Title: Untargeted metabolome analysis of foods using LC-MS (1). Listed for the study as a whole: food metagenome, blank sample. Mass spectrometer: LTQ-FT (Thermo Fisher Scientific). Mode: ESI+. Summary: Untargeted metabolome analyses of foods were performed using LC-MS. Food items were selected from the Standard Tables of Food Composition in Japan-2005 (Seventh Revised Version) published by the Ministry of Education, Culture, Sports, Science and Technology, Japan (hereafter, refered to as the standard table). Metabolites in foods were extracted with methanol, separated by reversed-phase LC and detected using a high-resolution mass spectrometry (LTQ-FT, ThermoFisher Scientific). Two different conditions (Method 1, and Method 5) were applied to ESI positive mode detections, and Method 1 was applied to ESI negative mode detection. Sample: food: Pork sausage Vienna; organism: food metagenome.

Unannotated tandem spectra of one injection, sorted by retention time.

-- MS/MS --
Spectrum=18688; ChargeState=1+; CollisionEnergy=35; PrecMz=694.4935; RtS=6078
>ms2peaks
607.389 : 8; 663.357 : 100

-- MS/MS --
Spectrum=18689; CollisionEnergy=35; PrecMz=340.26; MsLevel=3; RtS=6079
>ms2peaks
227.124 : 100; 255.059 : 96

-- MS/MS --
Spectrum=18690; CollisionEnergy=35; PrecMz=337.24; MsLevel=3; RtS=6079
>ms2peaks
213.235 : 6; 225.099 : 6; 239.172 : 5
251.351 : 4; 253.214 : 14; 255.192 : 5
267.110 : 100; 277.246 : 10; 279.263 : 20
281.199 : 17; 295.080 : 16; 307.086 : 8
309.388 : 43; 319.343 : 31

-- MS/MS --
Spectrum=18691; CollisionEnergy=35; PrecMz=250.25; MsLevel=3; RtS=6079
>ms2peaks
83.830 : 14; 86.079 : 45; 112.097 : 42
146.833 : 70; 165.125 : 19; 167.980 : 100

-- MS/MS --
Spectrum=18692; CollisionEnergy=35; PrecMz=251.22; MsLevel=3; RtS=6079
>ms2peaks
85.948 : 14; 87.233 : 100; 112.453 : 27
124.090 : 39

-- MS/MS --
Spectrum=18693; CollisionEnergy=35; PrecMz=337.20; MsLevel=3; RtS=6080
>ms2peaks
174.938 : 5; 189.069 : 4; 239.112 : 10
253.149 : 22; 267.154 : 100; 268.134 : 7
279.237 : 17; 281.134 : 18; 291.253 : 6
293.267 : 5; 295.035 : 15; 307.248 : 10
309.245 : 77; 319.243 : 42

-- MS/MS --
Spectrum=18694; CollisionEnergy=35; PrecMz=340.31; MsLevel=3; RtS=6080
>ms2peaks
225.485 : 5; 227.049 : 79; 227.936 : 8
255.122 : 100; 256.079 : 15; 257.230 : 18

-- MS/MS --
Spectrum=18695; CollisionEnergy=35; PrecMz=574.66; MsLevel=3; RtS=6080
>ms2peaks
194.157 : 8; 238.758 : 7; 252.203 : 6
262.292 : 16; 295.323 : 9; 302.556 : 8
306.197 : 5; 312.192 : 7; 320.458 : 17
322.238 : 42; 474.869 : 7; 495.307 : 4
558.714 : 100; 559.654 : 32

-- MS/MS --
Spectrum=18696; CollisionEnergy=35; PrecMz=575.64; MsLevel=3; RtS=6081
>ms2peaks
156.897 : 12; 192.314 : 24; 306.332 : 7
320.627 : 52; 322.302 : 24; 336.354 : 9
464.806 : 32; 465.638 : 23; 476.448 : 32
531.313 : 15; 558.658 : 100; 559.652 : 30

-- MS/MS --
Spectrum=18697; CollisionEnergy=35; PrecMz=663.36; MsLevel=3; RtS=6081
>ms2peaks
495.332 : 7; 551.419 : 48; 607.322 : 100

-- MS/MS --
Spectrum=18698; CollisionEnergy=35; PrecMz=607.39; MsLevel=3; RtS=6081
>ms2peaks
495.380 : 31; 551.384 : 100

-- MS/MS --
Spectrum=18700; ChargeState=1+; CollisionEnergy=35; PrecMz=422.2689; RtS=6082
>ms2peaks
231.205 : 9; 253.175 : 6; 255.173 : 6
286.222 : 9; 300.201 : 19; 309.251 : 59
312.290 : 7; 314.329 : 10; 337.200 : 100
338.292 : 15; 340.302 : 95; 352.292 : 12
354.292 : 8; 366.349 : 14

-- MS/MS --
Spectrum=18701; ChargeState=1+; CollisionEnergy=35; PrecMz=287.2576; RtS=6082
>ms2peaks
201.036 : 55; 202.005 : 100; 269.162 : 58

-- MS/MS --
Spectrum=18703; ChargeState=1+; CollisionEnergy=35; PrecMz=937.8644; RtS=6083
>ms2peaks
417.151 : 100; 431.160 : 52; 435.194 : 18
449.412 : 8; 458.094 : 8; 627.904 : 7
643.994 : 10; 704.172 : 7; 821.535 : 8
875.443 : 8; 891.493 : 11; 903.160 : 10
904.718 : 10; 919.408 : 14

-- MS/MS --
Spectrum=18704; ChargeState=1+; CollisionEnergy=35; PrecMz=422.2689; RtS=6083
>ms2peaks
287.162 : 12; 300.224 : 25; 301.158 : 26
309.233 : 47; 310.331 : 65; 315.143 : 16
319.324 : 13; 337.270 : 78; 338.338 : 100
340.254 : 54; 341.347 : 81; 353.263 : 13
366.152 : 14; 367.291 : 14

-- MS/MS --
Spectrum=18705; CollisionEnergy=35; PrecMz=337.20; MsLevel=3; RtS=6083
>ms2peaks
185.141 : 9; 201.057 : 4; 227.253 : 5
239.134 : 6; 251.262 : 6; 253.194 : 34
263.291 : 7; 267.167 : 100; 277.053 : 15
279.243 : 17; 281.146 : 20; 295.073 : 8
309.258 : 71; 319.251 : 38

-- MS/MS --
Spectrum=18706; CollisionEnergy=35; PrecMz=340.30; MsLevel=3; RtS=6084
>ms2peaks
201.075 : 5; 227.071 : 100; 255.118 : 63

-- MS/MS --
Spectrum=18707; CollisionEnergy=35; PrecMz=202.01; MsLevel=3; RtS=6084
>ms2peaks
111.680 : 5; 114.975 : 7; 116.040 : 11
127.139 : 4; 143.157 : 8; 143.942 : 32
160.164 : 12; 170.948 : 11; 171.957 : 100
174.015 : 34; 189.935 : 9

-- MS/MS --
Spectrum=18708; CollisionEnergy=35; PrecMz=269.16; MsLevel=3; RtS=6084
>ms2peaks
133.133 : 37; 145.106 : 22; 157.148 : 34
185.274 : 27; 186.071 : 14; 193.286 : 18
201.018 : 12; 210.196 : 31; 219.229 : 100
227.056 : 80; 233.099 : 56; 237.279 : 68
251.049 : 8

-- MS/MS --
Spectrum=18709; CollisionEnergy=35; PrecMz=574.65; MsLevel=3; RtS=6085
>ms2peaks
302.023 : 10; 320.101 : 9; 322.223 : 30
392.707 : 11; 420.638 : 5; 464.517 : 17
476.613 : 7; 478.639 : 5; 489.224 : 5
556.562 : 5; 558.479 : 100; 559.540 : 20

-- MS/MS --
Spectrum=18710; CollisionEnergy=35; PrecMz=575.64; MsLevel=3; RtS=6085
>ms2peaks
262.309 : 5; 313.123 : 6; 314.461 : 6
320.264 : 11; 322.297 : 11; 323.133 : 5
450.420 : 7; 462.512 : 5; 556.783 : 12
558.634 : 100; 559.680 : 24

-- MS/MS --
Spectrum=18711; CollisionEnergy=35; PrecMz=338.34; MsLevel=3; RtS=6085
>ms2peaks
135.147 : 13; 225.233 : 12; 239.023 : 30
239.856 : 23; 242.360 : 12; 250.137 : 14
268.100 : 44; 278.181 : 15; 280.234 : 28
282.091 : 42; 295.208 : 11; 309.348 : 27
310.354 : 100; 320.206 : 72

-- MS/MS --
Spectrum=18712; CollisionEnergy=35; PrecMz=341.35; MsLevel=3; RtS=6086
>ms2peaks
188.262 : 5; 197.998 : 9; 227.169 : 62
228.102 : 88; 229.098 : 5; 230.177 : 18
255.074 : 38; 256.053 : 100

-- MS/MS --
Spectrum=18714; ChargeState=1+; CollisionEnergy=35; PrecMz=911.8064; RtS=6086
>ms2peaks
371.354 : 4; 373.353 : 8; 625.387 : 13
679.695 : 100; 680.731 : 4; 691.666 : 65

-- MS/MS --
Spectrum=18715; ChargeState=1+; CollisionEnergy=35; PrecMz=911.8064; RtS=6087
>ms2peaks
371.302 : 5; 373.319 : 11; 439.482 : 8
625.525 : 16; 626.469 : 4; 679.701 : 100
680.820 : 42; 691.667 : 71; 692.754 : 30

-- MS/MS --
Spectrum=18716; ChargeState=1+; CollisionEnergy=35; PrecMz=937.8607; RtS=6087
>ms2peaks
417.255 : 100; 431.182 : 39; 435.344 : 26
458.112 : 6; 684.873 : 6; 685.818 : 30
757.658 : 4; 852.277 : 13; 905.347 : 6
919.080 : 11; 919.914 : 33; 921.561 : 6

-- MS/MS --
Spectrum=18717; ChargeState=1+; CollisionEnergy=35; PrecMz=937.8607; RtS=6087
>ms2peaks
417.114 : 100; 418.180 : 33; 429.375 : 6
431.177 : 36; 432.139 : 20; 434.527 : 6
435.272 : 10; 449.119 : 9; 458.402 : 11
670.717 : 6; 685.699 : 21; 686.517 : 19
853.414 : 6; 920.329 : 10

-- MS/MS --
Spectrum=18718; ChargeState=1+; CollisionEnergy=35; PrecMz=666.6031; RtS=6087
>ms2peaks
308.328 : 5; 335.971 : 7; 384.449 : 5
498.413 : 5; 553.554 : 8; 582.542 : 12
610.182 : 8; 630.518 : 4; 648.643 : 100

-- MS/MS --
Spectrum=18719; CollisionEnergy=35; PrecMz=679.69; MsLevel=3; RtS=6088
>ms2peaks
200.291 : 33; 203.137 : 62; 213.095 : 8
287.048 : 44; 292.884 : 22; 371.610 : 100
373.415 : 43; 409.449 : 39; 427.321 : 24

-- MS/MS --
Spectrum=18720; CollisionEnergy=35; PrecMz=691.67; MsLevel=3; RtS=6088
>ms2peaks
371.294 : 42; 388.564 : 5; 389.277 : 4
439.340 : 100

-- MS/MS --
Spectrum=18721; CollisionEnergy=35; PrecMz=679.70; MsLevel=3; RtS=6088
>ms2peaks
195.001 : 35; 229.216 : 37; 241.320 : 35
247.177 : 100; 303.592 : 59; 322.073 : 44
343.454 : 38; 363.215 : 52; 371.526 : 87
373.451 : 84; 407.373 : 75; 427.555 : 53
497.599 : 67; 605.553 : 35

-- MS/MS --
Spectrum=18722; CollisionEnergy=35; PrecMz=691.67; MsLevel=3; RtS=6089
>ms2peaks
371.200 : 30; 373.354 : 11; 389.049 : 5
439.552 : 100; 440.474 : 8

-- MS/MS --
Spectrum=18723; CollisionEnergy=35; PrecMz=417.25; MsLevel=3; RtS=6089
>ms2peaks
162.899 : 11; 164.997 : 100; 179.178 : 14
203.014 : 27; 205.005 : 14; 219.238 : 17
221.227 : 12; 230.895 : 16; 233.121 : 45
236.965 : 8; 246.899 : 10; 260.829 : 8
261.481 : 6; 345.234 : 7

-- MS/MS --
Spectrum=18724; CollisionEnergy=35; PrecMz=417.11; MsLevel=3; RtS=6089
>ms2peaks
163.104 : 11; 164.986 : 100; 205.122 : 42
218.884 : 36; 222.994 : 57; 230.883 : 29
232.718 : 87; 277.256 : 33; 356.881 : 46

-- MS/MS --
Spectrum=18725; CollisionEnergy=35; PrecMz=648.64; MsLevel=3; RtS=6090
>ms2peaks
325.469 : 16; 327.249 : 6; 356.473 : 100
384.421 : 34; 393.808 : 6; 438.951 : 25
480.428 : 11; 519.627 : 6; 550.519 : 12
577.621 : 12; 595.153 : 18; 616.557 : 10
620.547 : 42; 630.685 : 21

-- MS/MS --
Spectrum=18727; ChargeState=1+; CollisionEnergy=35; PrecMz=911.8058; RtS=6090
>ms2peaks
371.325 : 5; 373.225 : 9; 439.450 : 5
625.542 : 15; 653.571 : 7; 679.692 : 100
691.678 : 76; 692.717 : 5

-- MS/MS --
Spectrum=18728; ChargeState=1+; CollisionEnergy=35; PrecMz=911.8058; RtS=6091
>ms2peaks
373.290 : 10; 625.532 : 20; 626.450 : 7
679.703 : 100; 680.786 : 52; 691.668 : 82
692.743 : 35

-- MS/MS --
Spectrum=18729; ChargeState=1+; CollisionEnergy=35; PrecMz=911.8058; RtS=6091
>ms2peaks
373.312 : 6; 374.293 : 6; 440.456 : 4
625.502 : 8; 626.544 : 19; 627.561 : 5
679.812 : 39; 680.745 : 100; 681.806 : 46
691.766 : 21; 692.722 : 88; 693.819 : 31

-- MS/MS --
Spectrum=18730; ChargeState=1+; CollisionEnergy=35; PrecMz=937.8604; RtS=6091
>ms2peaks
417.254 : 100; 431.187 : 57; 435.288 : 14
458.114 : 8; 669.097 : 8; 669.779 : 5
682.565 : 7; 683.748 : 13; 684.862 : 13
685.702 : 34; 725.538 : 6; 824.258 : 6
893.521 : 10; 919.537 : 7

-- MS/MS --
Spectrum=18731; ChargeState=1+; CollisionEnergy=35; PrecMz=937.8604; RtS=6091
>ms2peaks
417.099 : 100; 418.239 : 26; 431.033 : 37
432.195 : 11; 433.406 : 8; 435.225 : 10
436.474 : 6; 449.220 : 10; 669.292 : 8
685.616 : 14; 686.220 : 5; 686.825 : 8
707.859 : 5; 921.207 : 5

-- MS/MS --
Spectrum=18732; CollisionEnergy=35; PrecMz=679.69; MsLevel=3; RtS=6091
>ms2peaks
199.001 : 9; 203.103 : 17; 327.210 : 34
387.276 : 22; 389.086 : 90; 427.591 : 100
428.552 : 11; 429.627 : 75; 439.535 : 13
483.360 : 22; 577.341 : 27

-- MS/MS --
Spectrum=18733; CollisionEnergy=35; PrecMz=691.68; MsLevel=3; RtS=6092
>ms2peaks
213.065 : 5; 303.474 : 5; 353.388 : 7
371.348 : 41; 439.472 : 100; 626.008 : 7

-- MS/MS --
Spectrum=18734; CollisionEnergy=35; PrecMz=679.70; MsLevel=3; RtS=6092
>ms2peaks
203.241 : 4; 301.357 : 7; 343.452 : 8
354.986 : 17; 371.535 : 51; 372.573 : 5
373.383 : 6; 405.455 : 6; 427.450 : 100

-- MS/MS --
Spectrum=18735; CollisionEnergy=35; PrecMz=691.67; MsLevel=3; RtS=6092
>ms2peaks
325.336 : 4; 371.258 : 33; 439.497 : 100
440.560 : 7

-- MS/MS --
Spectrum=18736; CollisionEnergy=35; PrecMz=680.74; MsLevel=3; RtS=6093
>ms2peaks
204.979 : 36; 250.139 : 40; 287.890 : 41
325.374 : 55; 326.465 : 67; 356.659 : 45
359.246 : 23; 372.422 : 21; 410.132 : 16
428.355 : 15; 471.257 : 14; 624.527 : 100
653.131 : 28; 677.503 : 44

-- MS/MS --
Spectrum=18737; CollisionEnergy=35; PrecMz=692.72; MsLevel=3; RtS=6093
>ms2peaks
287.393 : 7; 315.402 : 7; 333.801 : 4
344.082 : 5; 371.222 : 28; 372.312 : 13
373.216 : 4; 374.373 : 7; 390.239 : 13
439.376 : 73; 440.462 : 100; 441.731 : 22

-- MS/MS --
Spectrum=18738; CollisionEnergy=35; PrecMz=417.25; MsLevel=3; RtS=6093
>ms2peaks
164.885 : 78; 179.068 : 54; 204.963 : 12
218.797 : 5; 231.238 : 100; 232.997 : 69
235.201 : 12; 245.993 : 17; 246.807 : 25
251.449 : 24; 265.304 : 41; 375.893 : 13

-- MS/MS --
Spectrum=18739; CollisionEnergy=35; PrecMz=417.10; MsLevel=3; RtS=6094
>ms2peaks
164.967 : 100; 219.943 : 4; 220.905 : 17
232.959 : 23; 245.961 : 10; 246.855 : 6
260.929 : 16

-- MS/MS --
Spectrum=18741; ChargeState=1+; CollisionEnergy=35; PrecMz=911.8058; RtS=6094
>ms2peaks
373.275 : 8; 439.426 : 7; 625.476 : 15
679.732 : 100; 691.716 : 73

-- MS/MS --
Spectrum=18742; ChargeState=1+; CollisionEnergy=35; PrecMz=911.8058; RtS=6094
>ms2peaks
373.142 : 12; 439.440 : 10; 625.586 : 21
626.463 : 5; 679.730 : 100; 680.748 : 52
691.657 : 81; 692.759 : 40

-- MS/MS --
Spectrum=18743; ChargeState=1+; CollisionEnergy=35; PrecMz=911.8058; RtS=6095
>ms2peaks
373.354 : 9; 374.230 : 7; 439.651 : 5
440.500 : 5; 626.321 : 22; 627.453 : 9
679.679 : 30; 680.730 : 100; 681.749 : 31
691.769 : 19; 692.720 : 76; 693.801 : 31

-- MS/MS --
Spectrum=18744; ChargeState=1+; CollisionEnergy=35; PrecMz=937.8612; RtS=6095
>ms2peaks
384.715 : 9; 417.162 : 100; 418.217 : 49
431.103 : 66; 432.114 : 26; 433.368 : 7
435.101 : 15; 449.091 : 7; 450.375 : 10
680.360 : 7; 683.985 : 7; 685.497 : 15
686.571 : 31; 920.386 : 11

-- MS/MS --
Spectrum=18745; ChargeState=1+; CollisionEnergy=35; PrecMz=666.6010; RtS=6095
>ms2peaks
308.339 : 6; 336.330 : 6; 384.359 : 4
402.266 : 4; 582.445 : 7; 620.529 : 5
648.623 : 100

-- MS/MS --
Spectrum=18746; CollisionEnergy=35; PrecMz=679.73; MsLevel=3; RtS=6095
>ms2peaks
229.152 : 11; 371.240 : 71; 414.046 : 60
427.481 : 100; 497.689 : 14; 607.388 : 5

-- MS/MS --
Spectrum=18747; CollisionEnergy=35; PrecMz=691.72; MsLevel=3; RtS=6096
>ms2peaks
371.259 : 16; 373.180 : 5; 439.375 : 100
625.582 : 4

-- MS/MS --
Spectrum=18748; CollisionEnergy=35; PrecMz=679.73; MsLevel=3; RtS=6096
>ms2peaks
206.105 : 6; 214.915 : 12; 255.998 : 38
299.005 : 14; 341.238 : 38; 352.376 : 6
371.382 : 28; 427.431 : 100; 429.129 : 53
448.612 : 8

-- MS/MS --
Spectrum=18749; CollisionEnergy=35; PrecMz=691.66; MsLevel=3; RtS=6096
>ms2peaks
353.402 : 4; 371.316 : 24; 372.614 : 5
388.811 : 6; 439.507 : 100; 625.187 : 4

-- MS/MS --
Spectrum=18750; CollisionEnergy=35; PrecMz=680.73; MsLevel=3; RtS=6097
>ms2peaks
191.171 : 10; 203.063 : 21; 230.167 : 82
290.011 : 22; 325.513 : 58; 357.619 : 14
370.370 : 15; 371.547 : 12; 401.128 : 22
427.143 : 12; 428.439 : 100; 429.523 : 9
456.591 : 37

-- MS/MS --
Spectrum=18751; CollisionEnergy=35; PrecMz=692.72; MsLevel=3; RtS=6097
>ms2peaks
273.190 : 5; 371.364 : 5; 372.384 : 13
413.230 : 5; 439.417 : 42; 440.364 : 100
441.330 : 9; 626.491 : 6

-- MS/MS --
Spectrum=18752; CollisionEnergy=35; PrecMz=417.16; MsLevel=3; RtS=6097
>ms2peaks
180.965 : 100; 192.464 : 12; 205.846 : 4
218.937 : 27; 221.103 : 16; 232.754 : 19
344.960 : 11
